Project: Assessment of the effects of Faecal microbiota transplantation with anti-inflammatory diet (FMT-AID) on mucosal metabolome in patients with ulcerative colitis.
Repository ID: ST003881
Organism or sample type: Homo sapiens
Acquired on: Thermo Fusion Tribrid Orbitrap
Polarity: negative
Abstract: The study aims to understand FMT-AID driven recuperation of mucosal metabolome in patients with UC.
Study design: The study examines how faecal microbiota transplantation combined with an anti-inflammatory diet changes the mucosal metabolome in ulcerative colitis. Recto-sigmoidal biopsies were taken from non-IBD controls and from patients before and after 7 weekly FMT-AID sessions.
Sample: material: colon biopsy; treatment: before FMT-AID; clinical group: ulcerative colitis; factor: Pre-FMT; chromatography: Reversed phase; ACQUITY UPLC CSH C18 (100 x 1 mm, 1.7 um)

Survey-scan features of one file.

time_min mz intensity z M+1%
11.89 259.0284 9.7e3 - -
11.92 194.9243 7.9e4 - -
11.92 393.1719 5.6e4 1 20
11.92 390.8744 3.5e4 - -
11.92 407.1876 3.2e4 - -
11.92 112.0515 1.5e4 - -
11.92 226.0180 8.7e3 - -
11.95 117.9189 7.2e4 - -
11.95 260.9164 6.4e4 - -
11.95 172.9914 5.0e4 - -
11.95 148.9187 4.6e4 - -
11.95 194.9059 2.9e4 - -
11.95 130.9289 2.7e4 - -
11.95 365.1405 2.7e4 - -
11.95 172.9579 2.7e4 - -
11.95 160.9768 2.5e4 - -
11.95 218.9635 1.6e4 - -
11.95 392.8699 1.4e4 - -
11.95 369.1743 1.3e4 - -
11.95 104.9288 1.3e4 - -
11.95 112.9874 1.2e4 - -
11.95 83.9307 9.7e3 - -
11.95 319.8897 9.1e3 - -
11.95 460.8577 9.1e3 - -
11.95 213.9639 7.9e3 - -
11.98 102.9318 7.4e4 - -
11.98 200.9195 6.9e4 - -
11.98 136.8721 6.6e4 - -
11.98 134.8751 5.6e4 - -
11.98 156.9296 5.4e4 - -
11.98 190.8908 4.5e4 - -
11.98 188.8938 4.4e4 - -
11.98 328.8807 4.2e4 - -
11.98 202.9184 4.1e4 - -
11.98 302.6336 4.1e4 - -
11.98 110.9429 3.9e4 - -
11.98 268.9071 3.8e4 - -
11.98 144.9039 3.4e4 - -
11.98 419.2398 3.0e4 - -
11.98 262.9119 2.9e4 - -
11.98 270.9060 2.8e4 - -
11.98 243.9470 2.7e4 - -
11.98 138.8690 2.7e4 - -
11.98 146.9008 2.6e4 - -
11.98 226.9661 2.5e4 - -
11.98 402.8851 2.2e4 - -
11.98 112.9398 2.2e4 - -
11.98 182.8609 2.0e4 - -
11.98 330.8776 1.9e4 - -
11.98 184.8579 1.8e4 - -
11.98 333.1356 1.7e4 - -
11.98 336.8947 1.6e4 - -
11.98 114.9386 1.5e4 - -
11.98 332.8767 1.5e4 - -
11.98 396.8681 1.4e4 - -
11.98 140.8678 1.4e4 - -
11.98 311.9346 1.4e4 - -
11.98 606.2746 1.3e4 - -
11.98 171.0121 1.3e4 - -
11.98 148.8996 1.3e4 - -
11.98 203.0019 1.2e4 - -
11.98 112.9877 1.2e4 - -
11.98 367.1587 1.2e4 - -
11.98 540.3307 1.1e4 - -
11.98 388.8742 1.0e4 - -
11.98 326.8658 9.7e3 - -
12.01 154.9327 8.6e4 - -
12.01 180.8620 8.3e4 - -
12.01 154.9741 6.2e4 - -
12.01 178.8650 6.1e4 - -
12.01 266.9103 6.1e4 - -
12.01 133.9234 5.4e4 - -
12.01 260.9023 4.2e4 - -
12.01 158.9284 3.6e4 - -
12.01 334.8977 3.2e4 - -
12.01 182.8589 2.9e4 - -
12.01 256.8815 2.6e4 - -
12.01 174.8290 2.4e4 - -
12.01 258.8784 2.4e4 - -
12.01 138.8708 2.1e4 - -
12.01 414.8899 1.5e4 - -
12.01 156.9964 1.4e4 - -
12.01 182.9000 1.2e4 - -
12.01 174.8271 1.1e4 - -
12.01 244.9479 1.0e4 - -
12.04 168.8362 7.2e4 - -
12.04 440.8890 6.9e4 - -
12.04 172.8302 5.7e4 - -
12.04 328.9039 4.1e4 - -
12.04 508.8765 4.0e4 - -
12.04 166.9941 3.3e4 - -
12.04 396.8912 2.2e4 - -
12.04 172.8320 1.9e4 - -
12.04 100.9258 1.8e4 - -
12.04 502.8595 1.7e4 - -
12.04 474.1924 1.2e4 - -
12.04 445.2390 1.1e4 - -
12.04 209.9190 9.0e3 - -
12.07 328.8896 2.0e4 - -
12.07 115.9072 1.7e4 - -
